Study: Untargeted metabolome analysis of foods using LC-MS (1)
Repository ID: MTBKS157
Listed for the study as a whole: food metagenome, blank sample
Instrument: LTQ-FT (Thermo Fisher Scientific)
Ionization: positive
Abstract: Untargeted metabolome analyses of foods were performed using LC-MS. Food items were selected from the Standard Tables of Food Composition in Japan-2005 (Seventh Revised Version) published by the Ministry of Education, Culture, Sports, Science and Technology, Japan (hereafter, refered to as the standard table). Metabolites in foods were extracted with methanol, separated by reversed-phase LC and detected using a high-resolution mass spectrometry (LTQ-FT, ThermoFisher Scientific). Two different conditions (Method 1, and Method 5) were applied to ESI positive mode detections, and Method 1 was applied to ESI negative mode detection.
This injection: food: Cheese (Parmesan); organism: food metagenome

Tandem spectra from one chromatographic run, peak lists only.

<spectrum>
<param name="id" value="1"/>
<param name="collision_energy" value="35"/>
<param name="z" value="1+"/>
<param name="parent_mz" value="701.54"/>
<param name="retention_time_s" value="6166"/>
<mz_values>613.5134 419.4427 585.6120 293.3110 473.3962 319.2471 383.3204 683.0754 584.9654 447.3927 355.3110 321.2279 637.6335 596.6852 549.5040 409.4330 501.5178 591.4745 683.8400 443.2650 557.5859 611.9571</mz_values>
<intensity_values>10000 4077 3823 3074 2600 1672 855 708 617 551 539 533 449 387 378 377 331 313 300 221 193 173</intensity_values>
</spectrum>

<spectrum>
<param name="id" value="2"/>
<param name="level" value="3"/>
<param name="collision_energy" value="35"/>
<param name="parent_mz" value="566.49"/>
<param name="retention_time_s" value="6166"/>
<mz_values>263.1487 253.3993 281.1913 254.6098 211.1995</mz_values>
<intensity_values>10000 9849 2000 1724 1721</intensity_values>
</spectrum>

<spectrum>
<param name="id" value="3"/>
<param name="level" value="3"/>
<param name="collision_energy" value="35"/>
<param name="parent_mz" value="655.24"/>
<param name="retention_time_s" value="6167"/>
<mz_values>463.4625 636.6732 211.7799 417.2372 551.8179 395.7375 507.5959 311.1903</mz_values>
<intensity_values>10000 7866 5884 5034 3340 2878 1896 1615</intensity_values>
</spectrum>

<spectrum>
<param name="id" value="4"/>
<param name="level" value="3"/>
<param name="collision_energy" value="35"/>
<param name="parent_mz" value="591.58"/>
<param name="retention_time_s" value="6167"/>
<mz_values>253.2621 217.2514 265.2346 234.8119 225.1044 235.4464 178.9376 216.5727 175.0869 247.5289 263.3641 399.6432 245.4345</mz_values>
<intensity_values>10000 4524 1914 1750 1465 1321 908 886 749 681 533 500 486</intensity_values>
</spectrum>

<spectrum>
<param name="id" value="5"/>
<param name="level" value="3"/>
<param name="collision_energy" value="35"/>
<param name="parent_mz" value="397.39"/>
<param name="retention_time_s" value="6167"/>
<mz_values>253.1273 235.2375 270.9761 217.2529 207.3444 225.2230 323.3729 281.5199 156.7300 192.8982 135.2053 147.2865 285.0914 120.8493 175.4739 161.0869 133.1318 155.2101 179.2012 151.0640 205.2993 125.1856</mz_values>
<intensity_values>10000 4141 3899 3325 1177 1119 988 921 837 717 557 557 434 432 424 397 298 266 253 234 221 196</intensity_values>
</spectrum>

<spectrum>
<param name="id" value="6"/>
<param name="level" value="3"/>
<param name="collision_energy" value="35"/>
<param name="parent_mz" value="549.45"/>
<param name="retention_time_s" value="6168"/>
<mz_values>237.2605 265.1619 205.1141 285.4234 293.4424 247.2961 179.4395 211.1493 191.3218 239.1286 531.6855 313.4982 219.5120 165.1357</mz_values>
<intensity_values>10000 5659 5537 5225 3931 3438 3386 3379 2764 2294 2151 1572 1470 1378</intensity_values>
</spectrum>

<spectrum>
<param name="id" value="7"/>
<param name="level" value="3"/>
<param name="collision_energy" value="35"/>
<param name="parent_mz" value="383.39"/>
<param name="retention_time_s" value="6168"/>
<mz_values>239.1924 211.0541 137.1539 125.0614 165.0755 111.0477 220.9273 123.8575 138.7783 313.0498</mz_values>
<intensity_values>10000 3884 2715 1886 1061 734 622 508 507 355</intensity_values>
</spectrum>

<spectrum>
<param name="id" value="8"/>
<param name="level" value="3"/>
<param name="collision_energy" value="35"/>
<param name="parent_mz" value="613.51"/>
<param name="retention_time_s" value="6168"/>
<mz_values>333.4235 293.1785 361.4149 331.1403 387.2358 547.4554 557.3777 569.5316 317.4072 299.5009 260.3990</mz_values>
<intensity_values>10000 6724 2368 891 859 531 496 480 394 361 359</intensity_values>
</spectrum>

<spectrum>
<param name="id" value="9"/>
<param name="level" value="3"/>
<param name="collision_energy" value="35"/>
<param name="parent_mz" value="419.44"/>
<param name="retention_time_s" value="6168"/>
<mz_values>263.2679 293.2995 291.3586 363.1938 275.2098 333.3533 324.4134</mz_values>
<intensity_values>10000 9160 3135 2734 2527 1462 953</intensity_values>
</spectrum>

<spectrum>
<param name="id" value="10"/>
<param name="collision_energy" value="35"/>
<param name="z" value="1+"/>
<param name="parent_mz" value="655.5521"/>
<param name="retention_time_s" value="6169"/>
<mz_values>637.3801 636.6210 383.3542 369.2324 638.2415 486.8723 567.2003 580.7966 400.7076 403.4637 543.5653 473.3911 541.1584 214.9787 384.3257 346.1837 219.9196 536.1891 551.3864 370.2021 594.4424 492.2641</mz_values>
<intensity_values>10000 2458 2095 1598 1434 1146 1069 941 889 854 797 793 782 699 676 671 669 660 651 643 621 603</intensity_values>
</spectrum>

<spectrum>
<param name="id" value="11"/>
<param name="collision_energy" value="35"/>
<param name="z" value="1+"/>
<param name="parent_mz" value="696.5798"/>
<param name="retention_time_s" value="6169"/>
<mz_values>591.6071 397.3507 409.3839 563.5833 679.3611 664.4667 383.4354 451.4690 678.3224 665.5021 574.3629 425.4707 381.2592 467.4005 423.3664 535.5332 579.4737 608.5377 631.7132 411.4453 437.1102 619.5767</mz_values>
<intensity_values>10000 5112 3821 3455 2908 2028 1829 1769 844 525 468 429 403 236 186 153 152 150 146 138 136 132</intensity_values>
</spectrum>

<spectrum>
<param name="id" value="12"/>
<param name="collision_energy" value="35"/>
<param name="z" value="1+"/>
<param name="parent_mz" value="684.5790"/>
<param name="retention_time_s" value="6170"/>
<mz_values>565.4994 397.3391 383.3496 425.3743 355.4215 537.5364 493.5999 253.2151 593.5024 411.3803 495.5455 439.3856</mz_values>
<intensity_values>10000 5703 3721 1332 825 585 314 289 231 170 145 139</intensity_values>
</spectrum>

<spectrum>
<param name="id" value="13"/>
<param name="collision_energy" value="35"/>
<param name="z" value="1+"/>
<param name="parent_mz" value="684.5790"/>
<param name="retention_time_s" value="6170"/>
<mz_values>549.5891 383.3513 355.2860 381.4061 637.5394 566.5731 398.2950 409.4722 654.9795 521.5854 397.3207 567.4991 384.3544 439.4067 565.5350 668.7325 538.5024 426.5030 399.3672 537.7466 598.5567 425.4244</mz_values>
<intensity_values>10000 9517 7236 6807 6748 3005 2079 1946 1389 1267 1107 1037 945 645 615 535 396 341 276 217 195 174</intensity_values>
</spectrum>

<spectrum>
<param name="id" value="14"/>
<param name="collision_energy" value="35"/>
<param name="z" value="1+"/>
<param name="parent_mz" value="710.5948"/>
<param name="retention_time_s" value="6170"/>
<mz_values>591.6546 409.4588 397.3630 563.4953 383.3685 451.3826 590.9920 679.4741 425.4132 381.3415 678.2966 664.3237 535.6183 479.3301 411.4528 692.6177 665.6643 253.3052 661.6010 507.4299 422.8213 691.6859</mz_values>
<intensity_values>10000 4951 4080 3796 2355 1993 1027 825 621 591 543 474 461 428 350 317 264 242 215 197 193 165</intensity_values>
</spectrum>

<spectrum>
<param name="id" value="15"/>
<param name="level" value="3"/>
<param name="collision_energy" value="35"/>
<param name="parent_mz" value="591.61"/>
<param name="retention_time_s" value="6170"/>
<mz_values>253.1256 265.3773 270.9900 235.2839 217.0356 207.2587 281.0877 327.3922 245.3786 355.3331 181.0422 499.5140 178.9084 363.4116 209.2408</mz_values>
<intensity_values>10000 2605 1228 867 833 611 605 444 376 363 340 258 254 215 197</intensity_values>
</spectrum>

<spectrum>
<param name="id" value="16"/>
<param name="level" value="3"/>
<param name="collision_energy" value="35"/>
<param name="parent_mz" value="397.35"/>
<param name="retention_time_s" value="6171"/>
<mz_values>253.2421 235.2664 217.1227 271.0540 161.1870 137.0235 147.1955 281.3504 193.0946 150.9914 153.0306 133.1036 163.0083 189.0152 149.1554 115.0407 197.1413 126.7722 207.1797 225.2743 121.2555 157.1306</mz_values>
<intensity_values>10000 3525 2162 1158 834 752 639 635 599 555 489 483 447 367 340 305 291 291 265 251 238 232</intensity_values>
</spectrum>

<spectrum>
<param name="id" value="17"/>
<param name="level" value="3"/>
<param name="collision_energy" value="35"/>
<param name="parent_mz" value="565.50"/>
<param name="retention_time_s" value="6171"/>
<mz_values>253.1003 217.2604 263.2708 245.3636 235.1298 281.4745 179.1213 271.1035 193.1949 229.5265 313.3419 206.9818 177.2745 325.3846 210.8804 150.7148 185.1026</mz_values>
<intensity_values>10000 3003 2957 2023 1995 1589 1222 963 695 589 399 321 320 278 256 194 174</intensity_values>
</spectrum>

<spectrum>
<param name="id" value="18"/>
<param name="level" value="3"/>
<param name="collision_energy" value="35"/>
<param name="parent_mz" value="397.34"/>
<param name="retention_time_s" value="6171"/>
<mz_values>253.1546 217.2509 235.3126 271.1916 161.0016 179.2393 150.8362 379.4272 122.8814 139.2818 201.0084 225.2571 165.2335 153.2010 281.5200 134.9239 291.6071 154.8865 132.9633 149.4101 169.0416 147.2991</mz_values>
<intensity_values>10000 4209 1469 1085 939 780 737 547 509 497 494 463 417 374 347 313 299 298 283 256 252 235</intensity_values>
</spectrum>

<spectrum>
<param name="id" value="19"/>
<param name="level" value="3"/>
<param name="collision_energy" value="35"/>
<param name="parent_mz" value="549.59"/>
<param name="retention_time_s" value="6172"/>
<mz_values>239.3711 219.3271 238.7710 265.7020 285.0417 321.4289 210.8222 229.0906 164.9345 475.4075 311.3519 293.4957</mz_values>
<intensity_values>10000 9888 9644 8623 7544 7148 4717 3474 3369 3186 2194 1979</intensity_values>
</spectrum>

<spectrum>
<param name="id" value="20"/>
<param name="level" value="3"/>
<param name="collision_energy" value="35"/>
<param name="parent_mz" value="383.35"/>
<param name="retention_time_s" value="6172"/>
<mz_values>238.8880 211.2307 229.1958 136.8055 122.8925 178.8775 110.3372 154.7149 313.6813</mz_values>
<intensity_values>10000 2396 1323 1231 908 726 694 555 285</intensity_values>
</spectrum>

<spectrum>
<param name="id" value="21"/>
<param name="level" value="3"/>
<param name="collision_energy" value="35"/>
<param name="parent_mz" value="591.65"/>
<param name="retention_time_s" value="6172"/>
<mz_values>253.1995 235.2706 245.3547 225.2179 217.2038 263.4177 389.4589 207.2327 517.2433 270.6436 179.1964 176.8216 355.2163 279.1847 499.8779</mz_values>
<intensity_values>10000 3647 1378 1210 1205 1134 1035 1000 941 919 759 729 572 450 343</intensity_values>
</spectrum>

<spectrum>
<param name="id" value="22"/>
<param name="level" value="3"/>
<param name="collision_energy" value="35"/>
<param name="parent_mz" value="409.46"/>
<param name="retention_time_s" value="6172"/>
<mz_values>265.2853 153.3052 103.5000 247.1848 177.3083 123.0377 142.7275 155.4322 149.2132 139.1608</mz_values>
<intensity_values>10000 2949 2915 1741 1290 1152 1065 983 643 638</intensity_values>
</spectrum>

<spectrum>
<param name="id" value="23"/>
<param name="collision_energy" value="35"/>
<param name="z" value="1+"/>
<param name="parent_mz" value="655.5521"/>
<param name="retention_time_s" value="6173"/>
<mz_values>637.6939 636.9896 567.4758 389.3923 524.6573 381.2866 409.4744 535.5116 590.8947 623.5665 626.7455 402.9341 536.3225 383.8729 634.3456 382.9511 332.2549 565.6358 221.2002 493.3016 525.5191 619.7372</mz_values>
<intensity_values>10000 5659 3081 2737 2239 2155 1969 1554 1498 1414 1207 1116 1116 1100 1081 964 945 920 855 830 793 770</intensity_values>
</spectrum>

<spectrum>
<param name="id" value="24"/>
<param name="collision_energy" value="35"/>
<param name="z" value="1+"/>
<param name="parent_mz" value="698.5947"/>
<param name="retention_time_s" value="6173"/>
<mz_values>592.5939 680.0654 398.4327 564.5414 680.8093 397.3506 410.3707 591.7709 593.6840 383.3586 409.3766 384.3940 565.5526 467.3715 399.3503 411.3931 681.6464 452.5195 563.6118 381.3007 451.7587 382.4085</mz_values>
<intensity_values>10000 5981 5391 4407 3442 2842 2632 2544 2313 2021 1814 1600 1531 1296 927 892 878 797 668 514 500 469</intensity_values>
</spectrum>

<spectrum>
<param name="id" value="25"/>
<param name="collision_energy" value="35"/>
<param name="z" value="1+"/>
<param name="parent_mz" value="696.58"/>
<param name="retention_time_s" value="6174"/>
<mz_values>591.5940 397.4342 563.5848 679.4476 409.3240 383.4025 451.4536 678.7336 664.5182 665.4694 425.4483 381.4151 574.4921 663.4852 437.4481 411.3318 423.4359 677.4180 575.5891 440.6750 632.2827 424.7989</mz_values>
<intensity_values>10000 5845 3167 3154 3098 2036 1409 1259 1243 568 505 405 298 208 159 146 143 139 135 134 125 120</intensity_values>
</spectrum>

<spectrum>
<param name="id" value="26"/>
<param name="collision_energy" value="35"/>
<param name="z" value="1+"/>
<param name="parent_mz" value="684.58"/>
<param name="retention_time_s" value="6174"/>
<mz_values>565.5545 397.3257 383.4397 425.3354 355.3726 537.5174 666.4891 593.3810 509.5158 495.3853 667.4188 493.4443 551.5001 411.3041 652.7726 648.4535 519.9597 595.3737 217.1537</mz_values>
<intensity_values>10000 4558 3726 980 886 552 479 400 284 272 188 187 178 167 142 141 124 101 101</intensity_values>
</spectrum>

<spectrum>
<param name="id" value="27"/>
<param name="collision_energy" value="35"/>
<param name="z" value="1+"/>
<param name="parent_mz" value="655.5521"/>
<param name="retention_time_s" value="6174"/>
<mz_values>470.3024 568.4713 639.5002 386.3843 400.9212 637.7728 335.1910 385.2140 638.7684 425.3466 610.5977 507.1454 361.0429 626.3715 327.6776 457.3951 513.3329 601.6255 403.3235 431.6824 273.3139 307.0339</mz_values>
<intensity_values>10000 8262 7500 7231 7163 6763 5952 5771 5581 5547 5229 4692 3789 3711 3677 3479 3367 3242 2866 2532 2134 2094</intensity_values>
</spectrum>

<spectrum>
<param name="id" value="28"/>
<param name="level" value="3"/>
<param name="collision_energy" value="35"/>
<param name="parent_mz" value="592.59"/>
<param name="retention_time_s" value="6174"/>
<mz_values>272.0081 253.3818 428.0060 254.1003 236.3779</mz_values>
<intensity_values>10000 6934 6636 5928 5737</intensity_values>
</spectrum>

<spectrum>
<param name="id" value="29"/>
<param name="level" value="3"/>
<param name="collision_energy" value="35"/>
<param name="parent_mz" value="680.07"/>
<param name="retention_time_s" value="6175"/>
<mz_values>608.5214 280.4144 592.2498 564.4811 458.6384 420.7316 429.2209</mz_values>
<intensity_values>10000 9233 6689 6475 2949 2666 1849</intensity_values>
</spectrum>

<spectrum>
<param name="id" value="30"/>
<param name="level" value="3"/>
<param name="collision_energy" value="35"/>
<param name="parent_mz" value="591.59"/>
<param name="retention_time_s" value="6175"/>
<mz_values>253.1030 217.2584 235.1040 265.3484 263.3392 308.8511 281.5000 179.0780 221.5044 245.3882 271.1371 247.0903 237.2839 165.3424 207.0526 347.1582</mz_values>
<intensity_values>10000 6514 4219 2917 1899 1772 1301 1210 796 508 492 448 446 370 292 266</intensity_values>
</spectrum>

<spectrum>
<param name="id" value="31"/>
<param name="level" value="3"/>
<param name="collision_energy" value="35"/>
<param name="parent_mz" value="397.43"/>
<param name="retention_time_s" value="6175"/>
<mz_values>253.1961 235.2416 217.3169 121.1618 225.1783 271.0693 133.2087 134.8918 152.9559 150.7360 207.1422 132.5982 170.9525 147.0090 379.0427</mz_values>
<intensity_values>10000 3662 3613 1333 1155 1058 1013 785 723 616 606 588 575 439 216</intensity_values>
</spectrum>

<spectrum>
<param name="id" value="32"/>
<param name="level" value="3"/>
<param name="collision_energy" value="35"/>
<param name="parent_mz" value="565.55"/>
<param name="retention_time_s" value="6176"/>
<mz_values>253.2515 235.1432 193.2827 263.2858 245.1834 217.0551 281.2151 175.1137 222.2526 313.6758 221.1922 297.3647 189.1527 547.3513 271.1157 199.1036</mz_values>
<intensity_values>10000 5347 3457 2793 2500 2404 1782 1277 1183 1090 876 876 773 698 674 381</intensity_values>
</spectrum>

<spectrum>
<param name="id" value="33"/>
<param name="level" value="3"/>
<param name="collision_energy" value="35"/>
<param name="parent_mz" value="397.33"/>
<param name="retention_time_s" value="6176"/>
<mz_values>253.0952 235.3712 217.0927 151.1164 281.0157 132.9221 207.0770 271.1436 197.2561 179.1233 160.9840 122.9650 146.9381 155.0863 169.0499 165.2033 263.1704 183.3507 193.1013 137.1461 309.4648 357.9786</mz_values>
<intensity_values>10000 2416 2089 1060 1009 810 698 696 540 524 495 438 398 389 323 295 279 259 251 217 172 160</intensity_values>
</spectrum>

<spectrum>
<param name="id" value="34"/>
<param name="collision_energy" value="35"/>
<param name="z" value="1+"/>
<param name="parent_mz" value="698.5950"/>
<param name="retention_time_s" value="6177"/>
<mz_values>592.6124 680.1967 591.9584 397.3705 398.4071 593.6965 409.4079 681.3703 410.3765 564.4800 383.4038 565.5617 384.2892 467.5466 411.4217 452.4603 382.4274 426.3842 399.1903 453.4197 563.5090 381.4330</mz_values>
<intensity_values>10000 9185 7124 6216 5693 4260 3691 3438 3345 2986 2751 2573 2327 1802 1245 1183 1137 1132 927 909 848 840</intensity_values>
</spectrum>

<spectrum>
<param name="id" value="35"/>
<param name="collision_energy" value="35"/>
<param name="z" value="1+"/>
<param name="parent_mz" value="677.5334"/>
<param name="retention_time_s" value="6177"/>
<mz_values>589.5787 588.7510 421.3124 449.5045 295.3101 420.3510 323.3697 293.3420 561.5974 383.3237 294.1851 448.7552 659.4028 587.5046 567.4897 377.3887 405.3618 321.3680 311.3212 560.4895 533.5024 313.2563</mz_values>
<intensity_values>10000 5361 2966 2129 1527 1030 995 904 873 718 664 555 511 431 385 331 279 270 247 244 211 171</intensity_values>
</spectrum>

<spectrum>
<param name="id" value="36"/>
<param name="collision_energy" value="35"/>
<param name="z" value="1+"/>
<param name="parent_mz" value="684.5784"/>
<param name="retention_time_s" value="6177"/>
<mz_values>565.5588 397.4344 383.3627 355.3799 425.3679 537.5324 493.3341 593.6268 509.3649 396.7435 666.4376 667.2306 253.2800 411.4219 495.5592 579.6463 652.7764 409.4792 481.3577 548.6347 549.5934 496.5604</mz_values>
<intensity_values>10000 6587 4763 1565 1460 881 362 334 263 234 234 201 187 171 141 132 130 120 120 112 109 103</intensity_values>
</spectrum>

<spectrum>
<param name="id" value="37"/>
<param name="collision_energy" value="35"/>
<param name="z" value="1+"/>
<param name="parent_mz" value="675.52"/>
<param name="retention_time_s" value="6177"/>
<mz_values>587.5495 419.3779 293.2494 447.4158 321.3160 657.5739 615.3973 559.6739 565.5380 383.3483 558.7486 355.4153 515.3746 588.6169 265.2126 639.4976 397.3826 542.7016 377.2680 405.1382 503.5212</mz_values>
<intensity_values>10000 4919 3503 1060 676 555 548 482 408 303 243 226 212 207 163 161 135 131 128 123 119</intensity_values>
</spectrum>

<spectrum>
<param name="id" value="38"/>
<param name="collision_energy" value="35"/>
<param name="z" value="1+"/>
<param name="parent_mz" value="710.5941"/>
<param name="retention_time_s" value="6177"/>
<mz_values>591.5115 397.4090 563.4743 409.2999 383.4562 451.4977 679.3803 678.2721 381.3260 692.4081 521.4488 423.4163 411.3131 661.4902 437.3712 507.5086 623.6261 593.6635 495.7772 619.5869 479.2966 535.6639</mz_values>
<intensity_values>10000 5137 4805 3975 2300 1863 1217 786 361 334 281 269 233 228 204 184 182 162 153 150 147 134</intensity_values>
</spectrum>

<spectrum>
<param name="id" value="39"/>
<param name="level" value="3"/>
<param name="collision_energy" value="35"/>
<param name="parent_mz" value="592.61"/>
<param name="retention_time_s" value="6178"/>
<mz_values>226.0693 462.4944 235.1515 218.2482 327.3477 271.5772 189.2117 322.5818</mz_values>
<intensity_values>10000 7988 7217 7017 6108 5454 4941 2847</intensity_values>
</spectrum>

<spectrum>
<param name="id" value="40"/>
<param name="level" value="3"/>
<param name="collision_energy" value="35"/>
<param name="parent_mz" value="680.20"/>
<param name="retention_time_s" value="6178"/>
<mz_values>383.1288 564.4796 593.5818 597.9491 565.3841</mz_values>
<intensity_values>10000 9907 9243 7158 6221</intensity_values>
</spectrum>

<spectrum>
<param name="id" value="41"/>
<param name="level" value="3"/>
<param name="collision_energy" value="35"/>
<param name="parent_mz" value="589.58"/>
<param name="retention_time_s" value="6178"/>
<mz_values>363.3448 448.1078 323.4203 293.4573 533.5651 295.3251 294.4682 165.6721 267.5260 544.9841 276.2592 275.2418</mz_values>
<intensity_values>10000 4556 3728 3330 3149 3135 2217 1740 1665 1067 773 702</intensity_values>
</spectrum>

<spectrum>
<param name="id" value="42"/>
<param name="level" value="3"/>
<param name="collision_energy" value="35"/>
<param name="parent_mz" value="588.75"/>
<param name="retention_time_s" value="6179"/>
<mz_values>533.1943 293.1628 263.4003 363.6530 333.3753 277.3181 274.8105 322.6745 334.3160 295.3048 411.4312 362.5452 531.5577 335.5226 323.3420 303.1868 359.8391 571.7112 361.4211</mz_values>
<intensity_values>10000 9487 9268 8970 5806 5776 4863 4834 3623 2629 2117 1920 1885 1688 1646 1573 1461 1335 1235</intensity_values>
</spectrum>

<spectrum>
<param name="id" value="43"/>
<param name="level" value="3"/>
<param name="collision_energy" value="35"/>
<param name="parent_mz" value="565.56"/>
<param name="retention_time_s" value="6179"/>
<mz_values>253.0979 313.2596 206.9595 235.1888 528.6744 220.7377 174.8341 281.1880 193.4539 311.6743 270.9648 526.7878 216.8524 177.2252 211.2768 245.4706</mz_values>
<intensity_values>10000 6743 5596 3103 3022 2502 2236 2150 1982 1808 1663 1589 1497 1108 866 793</intensity_values>
</spectrum>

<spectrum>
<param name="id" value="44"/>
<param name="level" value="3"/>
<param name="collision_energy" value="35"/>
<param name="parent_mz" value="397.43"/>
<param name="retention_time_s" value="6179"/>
<mz_values>253.1573 235.1660 151.1579 217.2023 161.0293 206.6719 263.2197 139.1478 147.1016 207.3174 281.2107 149.1038 135.2107 271.1364 182.9518 193.2099 224.9189 197.3286 189.2957 165.3217 191.0455 166.9228</mz_values>
<intensity_values>10000 3052 2079 1475 1139 1053 826 623 560 556 537 528 419 359 307 238 232 231 201 171 171 157</intensity_values>
</spectrum>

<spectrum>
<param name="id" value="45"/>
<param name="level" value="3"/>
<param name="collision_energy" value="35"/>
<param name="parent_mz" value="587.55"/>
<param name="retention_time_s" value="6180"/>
<mz_values>293.3666 333.1172 275.2565 361.3527 292.3901 263.4526 530.6722</mz_values>
<intensity_values>10000 7983 7173 2009 1799 1339 1299</intensity_values>
</spectrum>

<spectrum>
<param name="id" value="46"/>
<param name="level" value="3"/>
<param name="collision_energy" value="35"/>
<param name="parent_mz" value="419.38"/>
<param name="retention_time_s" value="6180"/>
<mz_values>293.2725 275.3179 363.2651 291.1024 331.1696 333.3411 158.8770 303.2975 263.1721 378.4255</mz_values>
<intensity_values>10000 5107 2053 1220 906 903 874 805 514 292</intensity_values>
</spectrum>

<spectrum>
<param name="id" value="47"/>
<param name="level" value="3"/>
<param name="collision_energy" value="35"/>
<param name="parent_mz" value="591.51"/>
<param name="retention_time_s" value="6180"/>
<mz_values>253.1974 217.1797 235.1701 263.1696 271.0511 327.0397 265.1308 381.1926 207.1558 177.2475 215.3253 227.3092 179.1880 311.1899 281.1484 251.5260 279.1951</mz_values>
<intensity_values>10000 4580 4468 4031 2910 2418 1981 1929 1820 1425 1425 1169 1115 916 556 553 503</intensity_values>
</spectrum>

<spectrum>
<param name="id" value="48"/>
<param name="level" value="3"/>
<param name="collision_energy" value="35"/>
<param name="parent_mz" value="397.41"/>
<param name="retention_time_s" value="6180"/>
<mz_values>217.1874 253.2144 235.4818 271.0855 225.4380 160.9270 151.4132 263.1442 135.2142 118.8018 265.7018 137.1569</mz_values>
<intensity_values>10000 6265 5566 4197 1998 1821 1700 1461 1456 1371 1371 1022</intensity_values>
</spectrum>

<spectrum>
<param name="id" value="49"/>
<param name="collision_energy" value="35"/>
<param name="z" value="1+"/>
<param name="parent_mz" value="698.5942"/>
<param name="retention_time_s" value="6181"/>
<mz_values>592.5733 564.3978 397.3307 680.2913 398.4024 593.5194 409.3680 383.3447 681.3342 591.6125 384.3366 452.4177 565.6530 411.4344 399.3964 426.4546 679.1642 451.4485 561.4953 547.5300 382.2891 692.0737</mz_values>
<intensity_values>10000 4431 4385 4243 4036 2646 2369 2289 2208 1781 1428 1080 916 788 745 731 626 544 516 490 473 436</intensity_values>
</spectrum>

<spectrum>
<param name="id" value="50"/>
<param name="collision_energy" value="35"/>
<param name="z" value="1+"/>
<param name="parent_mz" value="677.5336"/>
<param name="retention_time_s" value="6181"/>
<mz_values>589.5847 588.7361 421.3467 561.5293 449.4143 420.4271 295.2607 293.2261 419.3406 323.3104 294.2911 587.6082 549.3726 405.2674 383.2238 567.4932 448.2654 322.2830 617.7593 560.1535 355.2576 377.3333</mz_values>
<intensity_values>10000 5254 3833 1556 1437 1362 1136 1047 807 709 687 613 480 405 304 284 271 264 243 227 177 154</intensity_values>
</spectrum>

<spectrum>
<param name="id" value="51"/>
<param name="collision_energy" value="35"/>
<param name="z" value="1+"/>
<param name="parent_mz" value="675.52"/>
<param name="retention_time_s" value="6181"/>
<mz_values>587.5311 419.4030 293.3242 447.3953 321.3582 615.5784 515.6031 383.4039 559.6633 397.4306 657.7385 531.6513 639.5452 565.6402 487.2822 405.4731 513.8713</mz_values>
<intensity_values>10000 4187 3047 1099 924 501 458 405 337 234 212 191 190 190 153 146 110</intensity_values>
</spectrum>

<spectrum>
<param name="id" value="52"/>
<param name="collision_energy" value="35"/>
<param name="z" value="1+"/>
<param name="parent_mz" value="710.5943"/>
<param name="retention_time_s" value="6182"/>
<mz_values>591.5468 409.4200 563.5217 383.3542 397.3956 451.3849 679.4841 381.4427 678.4813 661.3226 665.5883 619.7835 253.2409 692.8160 507.4811 411.3895 675.2264 567.5449 437.4689 352.2799 573.6777 261.2841</mz_values>
<intensity_values>10000 4946 4160 4131 4070 1722 1068 975 699 468 402 349 307 296 270 241 239 215 186 183 181 179</intensity_values>
</spectrum>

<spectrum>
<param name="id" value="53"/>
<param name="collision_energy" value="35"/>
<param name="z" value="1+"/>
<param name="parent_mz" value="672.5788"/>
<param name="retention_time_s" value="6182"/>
<mz_values>656.1581 417.3041 585.5424 445.4082 557.3462 567.5767 383.3301 355.1617 459.2405 389.3937 613.8553 568.6940 343.3000 431.4042 487.2178 245.1340 433.2445 543.6198 624.2643 508.0931 265.2735 273.1943</mz_values>
<intensity_values>10000 6870 5894 5693 4329 3225 2947 2334 1782 1770 1689 1602 1542 1512 1493 1444 1367 1259 1140 1064 1053 1035</intensity_values>
</spectrum>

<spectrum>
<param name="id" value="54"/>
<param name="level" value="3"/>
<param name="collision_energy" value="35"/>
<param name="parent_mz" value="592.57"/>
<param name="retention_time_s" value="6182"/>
<mz_values>253.3690 280.3464 463.4671 254.4021 483.8221 266.5289 248.3143 265.5003 170.2744 218.1426 235.2281</mz_values>
<intensity_values>10000 3977 3503 3169 2478 2236 1461 1360 1257 1166 991</intensity_values>
</spectrum>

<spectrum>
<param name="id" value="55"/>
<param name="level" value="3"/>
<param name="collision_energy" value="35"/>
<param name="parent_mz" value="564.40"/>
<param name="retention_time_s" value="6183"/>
<mz_values>279.3822 379.6700</mz_values>
<intensity_values>10000 5713</intensity_values>
</spectrum>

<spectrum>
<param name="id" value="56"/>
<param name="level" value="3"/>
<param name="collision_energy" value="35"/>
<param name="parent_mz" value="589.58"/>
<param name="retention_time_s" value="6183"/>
<mz_values>323.2409 335.2739 359.3376 293.2914 533.5261 498.5629 275.1765 319.4243 571.3322 514.3260 295.3658</mz_values>
<intensity_values>10000 8257 7686 4626 1785 1565 1512 1458 1305 1245 1021</intensity_values>
</spectrum>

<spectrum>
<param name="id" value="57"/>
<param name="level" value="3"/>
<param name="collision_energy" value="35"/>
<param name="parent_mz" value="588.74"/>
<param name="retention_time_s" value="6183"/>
<mz_values>295.4005 363.4920 185.8820 362.3088 333.2817 305.3679 309.8248 264.2110 533.2684 275.2838 294.2073 556.7639 293.3029 334.4684 277.3431 292.1469 361.0676</mz_values>
<intensity_values>10000 5483 5181 4807 4617 3550 3247 3057 2427 2058 1871 1846 1740 1694 1635 1063 951</intensity_values>
</spectrum>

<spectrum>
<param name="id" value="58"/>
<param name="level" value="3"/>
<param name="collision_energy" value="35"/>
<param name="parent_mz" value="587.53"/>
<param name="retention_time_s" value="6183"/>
<mz_values>293.2825 531.6277 333.2417 361.5077 321.1984 275.2062 263.2437 543.7036 295.1400 374.5450 349.4128 331.4831</mz_values>
<intensity_values>10000 8833 6807 3052 2434 1909 1835 1724 1051 848 785 558</intensity_values>
</spectrum>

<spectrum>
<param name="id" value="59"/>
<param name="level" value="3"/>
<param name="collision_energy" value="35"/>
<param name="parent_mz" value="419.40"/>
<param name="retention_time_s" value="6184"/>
<mz_values>293.0460 263.1524 333.5356 275.1685 211.1958 239.2863 349.4683 363.2953</mz_values>
<intensity_values>10000 9785 7256 5166 3669 3552 1517 1361</intensity_values>
</spectrum>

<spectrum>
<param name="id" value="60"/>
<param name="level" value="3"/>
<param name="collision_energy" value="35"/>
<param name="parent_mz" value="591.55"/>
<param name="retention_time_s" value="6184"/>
<mz_values>253.2112 271.0948 217.2794 189.1284 279.4220 327.3200 321.3867 235.6263 225.5065 281.0640 169.1333 179.2283 261.2879 262.9611 277.5758 247.4239 245.1394 517.3146</mz_values>
<intensity_values>10000 2404 2255 1770 1465 1229 1166 1144 869 773 598 566 558 497 360 308 287 227</intensity_values>
</spectrum>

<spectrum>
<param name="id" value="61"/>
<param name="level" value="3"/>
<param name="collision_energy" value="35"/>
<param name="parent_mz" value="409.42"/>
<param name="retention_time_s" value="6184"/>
<mz_values>265.3565 247.2313 161.2019 335.1934 162.9932 283.2109 151.0066 222.9957 137.0809 367.3851 205.2957</mz_values>
<intensity_values>10000 2263 2253 1461 1210 860 839 663 358 338 248</intensity_values>
</spectrum>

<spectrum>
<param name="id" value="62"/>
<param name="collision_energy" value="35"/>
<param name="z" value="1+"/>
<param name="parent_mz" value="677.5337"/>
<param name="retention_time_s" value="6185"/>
<mz_values>589.6407 588.5969 421.3704 420.3541 449.4826 295.3134 561.4285 419.3393 293.2804 294.3337 323.3491 587.6154 405.3859 383.4729 313.3484 567.5384 617.5307 448.3377 447.4059 616.5238 549.5746 285.2905</mz_values>
<intensity_values>10000 4224 3059 1953 1827 1470 1241 1135 1026 797 770 580 419 418 344 330 297 273 268 240 233 232</intensity_values>
</spectrum>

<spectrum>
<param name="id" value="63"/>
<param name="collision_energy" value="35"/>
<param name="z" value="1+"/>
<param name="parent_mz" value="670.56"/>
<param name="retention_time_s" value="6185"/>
<mz_values>565.5273 397.4260 653.1192 383.3580 652.1800 355.3936 493.4813 425.3533 469.5143 411.4410 486.7866 537.6312 441.4172 465.4149 440.5374 593.5886 468.5369 459.0505 439.5363 413.4603 470.6682 369.3995</mz_values>
<intensity_values>10000 7324 4106 3506 1370 1124 902 723 681 372 362 326 296 248 243 215 213 203 153 140 133 132</intensity_values>
</spectrum>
